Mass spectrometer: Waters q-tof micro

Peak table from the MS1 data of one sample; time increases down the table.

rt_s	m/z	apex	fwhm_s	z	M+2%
398	338.342	3.2e3	5	-	-
398	1026.790	2.9e3	3	1	28
398	647.559	2.8e3	1	-	-
398	1078.819	4.1e3	3	1	29
398	663.532	2.0e3	4	-	-
398	936.667	1.9e3	3	1	-
399	868.677	5.0e3	2	1	-
399	895.693	3.1e3	3	-	-
399	1079.813	1.6e3	3	-	-
399	239.149	1.4e3	3	-	-
399	895.733	1.4e3	2	-	-
399	962.678	1.4e3	2	1	-
399	950.759	4.4e3	3	1	-
399	686.638	2.1e3	3	1	-
399	1052.807	9.5e3	2	1	25
400	664.654	1.5e3	3	1	-
400	980.283	1.3e3	1	-	-
400	832.692	3.8e3	2	1	20
400	689.566	2.8e3	2	-	-
400	708.511	2.9e3	13	-	-
400	706.542	2.0e3	4	1	-
401	817.620	1.4e3	1	-	-
401	758.578	6.1e3	6	1	-
401	690.566	1.6e3	2	-	-
401	1054.824	1.4e3	2	-	-
401	738.657	5.0e3	3	1	-
401	741.601	7.9e3	6	1	-
401	684.614	5.8e3	3	-	-
401	705.544	4.4e3	4	-	-
401	998.750	1.8e3	3	-	-
401	195.123	1.4e3	14	-	-
401	751.654	2.8e3	3	1	-
401	998.763	1.6e3	3	-	-
402	715.587	9.9e3	3	1	14
402	689.572	3.8e3	2	1	-
402	1024.772	1.9e3	3	1	-
402	833.592	1.5e3	3	-	-
402	632.629	1.3e3	2	-	-
402	777.671	2.8e3	7	1	-
402	659.654	2.6e3	3	-	-
402	856.679	2.1e3	3	1	23
402	733.562	2.5e3	3	-	-
402	865.720	2.0e3	2	1	-
402	734.712	1.6e3	3	1	-
403	638.644	4.1e3	2	1	11
403	676.660	3.3e3	2	-	-
403	760.590	2.1e3	2	-	-
403	904.829	1.4e3	2	-	-
403	698.643	6.1e3	3	1	18
403	658.651	4.5e3	2	-	-
403	660.630	3.2e3	3	-	-
403	714.616	2.7e3	3	-	-
403	818.702	2.1e3	3	-	-
403	661.624	1.6e3	2	-	-
403	878.816	3.0e3	3	1	20
403	784.592	2.7e3	3	-	-
403	338.341	2.4e3	5	-	-
403	677.660	1.5e3	2	-	-
404	1079.839	1.4e3	3	1	-
404	783.591	5.2e3	3	-	-
404	763.664	4.1e3	5	-	-
404	1078.821	2.7e3	3	1	33
404	765.676	1.4e3	5	-	-
404	701.417	1.3e3	2	-	-
405	767.618	3.5e3	4	-	-
405	803.690	1.6e3	6	1	-
405	762.661	6.1e3	4	-	-
405	1050.792	1.6e3	3	-	-
405	790.686	1.9e3	3	-	-
405	369.352	2.0e3	3	1	-
406	852.644	2.6e3	1	1	-
406	765.661	1.5e3	1	-	-
406	550.592	2.6e3	2	1	-
406	939.783	1.5e3	3	-	-
406	723.728	1.4e3	3	-	-
406	694.683	5.7e3	2	1	-
406	912.743	3.2e3	4	-	-
406	614.621	1.4e3	2	-	-
406	852.719	1.4e3	2	1	-
406	658.647	2.0e3	3	-	-
406	722.512	1.5e3	7	-	-
407	925.739	1.9e3	3	-	-
407	924.743	2.9e3	3	1	27
407	1000.776	2.4e3	2	-	-
407	789.672	1.9e3	5	-	-
407	874.640	1.7e3	2	1	-
407	873.645	1.8e3	2	-	-
408	767.614	1.9e3	4	-	-
408	1001.770	1.8e3	3	-	-
408	843.651	1.8e3	2	-	-
408	887.710	1.4e3	2	-	-
408	856.664	1.3e3	3	-	-
408	859.624	3.3e3	2	1	20
408	840.722	2.7e3	2	-	-
408	838.693	2.1e3	4	-	-
408	1006.785	1.4e3	3	1	-
408	862.710	2.6e3	3	1	25
408	809.610	2.5e3	3	1	-
408	793.631	1.7e3	4	1	-
408	872.646	1.3e3	2	-	-
408	855.666	2.1e3	2	-	-
409	783.587	2.9e3	4	-	-
409	1054.811	3.2e3	3	1	22
409	736.636	1.3e3	4	-	-
409	833.606	3.7e3	3	1	34
409	809.599	1.9e3	1	-	-
409	721.504	3.4e3	7	-	-
409	1054.823	2.8e3	5	1	-
409	817.635	2.6e3	3	1	45
409	186.222	1.6e3	19	-	-
410	1078.830	1.8e3	3	1	-
410	886.726	6.8e3	3	1	18
410	860.710	5.9e3	3	1	-
410	812.678	3.8e3	4	1	-
410	1078.813	1.4e3	3	-	-
410	888.746	1.8e3	2	-	-
410	884.752	1.4e3	2	-	-
411	678.676	5.7e3	3	1	10
411	664.457	3.2e3	8	-	-
411	772.577	2.8e3	3	-	-
411	974.764	1.5e3	1	-	-
411	975.766	1.5e3	1	-	-
411	859.733	1.4e3	2	-	-
411	699.056	4.3e3	1	-	-
412	754.693	7.5e3	3	1	16
412	771.575	6.0e3	3	-	-
412	698.870	3.2e3	2	-	-
412	1016.814	1.8e3	5	1	-
412	974.756	1.5e3	1	-	-
412	722.564	7.2e3	3	1	-
412	814.687	2.7e3	3	-	-
412	951.764	1.9e3	3	-	-
412	990.790	1.4e3	6	1	-
412	706.595	3.7e3	3	1	-
412	750.660	2.6e3	4	-	-
412	750.670	2.7e3	2	-	-
412	1016.802	1.7e3	3	-	-
412	790.563	1.5e3	9	-	-
412	950.758	3.0e3	3	-	-
413	814.716	2.2e3	1	-	-
413	858.730	2.2e3	5	-	-
413	326.382	1.4e3	2	-	-
413	1080.845	2.3e3	1	1	-
413	835.622	1.4e3	1	1	-
413	816.700	1.3e3	3	-	-
413	724.645	3.0e3	3	-	-
413	751.664	1.4e3	4	-	-
413	819.669	1.3e3	2	-	-
414	788.673	7.4e3	4	1	-
414	710.711	9.1e3	3	1	-
414	832.714	5.1e3	3	1	18
414	921.315	3.7e3	2	1	48
414	920.313	3.5e3	2	-	-
414	1003.791	1.7e3	2	-	-
414	859.739	1.5e3	3	-	-
414	326.378	1.4e3	2	-	-
414	794.631	1.4e3	3	-	-
414	690.616	9.0e3	2	1	15
414	696.697	2.3e3	3	1	-
414	809.607	2.1e3	3	-	-
414	771.586	1.6e3	3	-	-
415	790.680	2.0e3	4	-	-
415	810.646	1.6e3	2	-	-
415	887.691	7.2e3	3	1	21
415	901.647	4.0e3	3	1	-
415	885.677	3.7e3	3	1	-
415	910.744	2.0e3	2	1	-
415	927.627	1.5e3	1	1	48
415	1002.794	2.6e3	3	-	-
415	708.510	2.3e3	5	1	-
415	301.142	1.3e3	11	-	-
416	721.571	2.6e3	3	-	-
416	845.668	1.3e3	2	-	-
416	976.774	6.1e3	3	1	-
416	826.631	1.4e3	3	-	-
416	1028.805	2.5e3	4	1	27
416	922.756	1.6e3	2	-	-
417	861.639	1.4e3	4	1	-
417	948.740	2.5e3	4	-	-
417	664.661	2.4e3	2	-	-
417	646.650	3.6e3	2	1	19
417	842.726	1.8e3	3	-	-
417	810.621	1.4e3	2	-	-
417	913.726	1.3e3	2	-	-
417	855.717	2.2e3	3	-	-
417	1080.852	1.4e3	3	-	-
418	835.622	5.7e3	3	1	32
418	1054.821	4.5e3	3	1	-
418	819.648	4.3e3	3	-	-
418	686.640	4.1e3	2	1	16
418	702.613	2.6e3	2	-	-
418	820.642	2.1e3	2	1	-
418	949.741	1.7e3	2	-	-
418	665.665	1.3e3	2	1	-
418	952.774	9.2e3	5	1	23
418	814.691	5.9e3	3	1	-
418	717.581	1.4e3	2	1	-
418	829.707	1.3e3	4	-	-
418	722.709	1.4e3	3	-	-
418	843.720	1.3e3	4	-	-
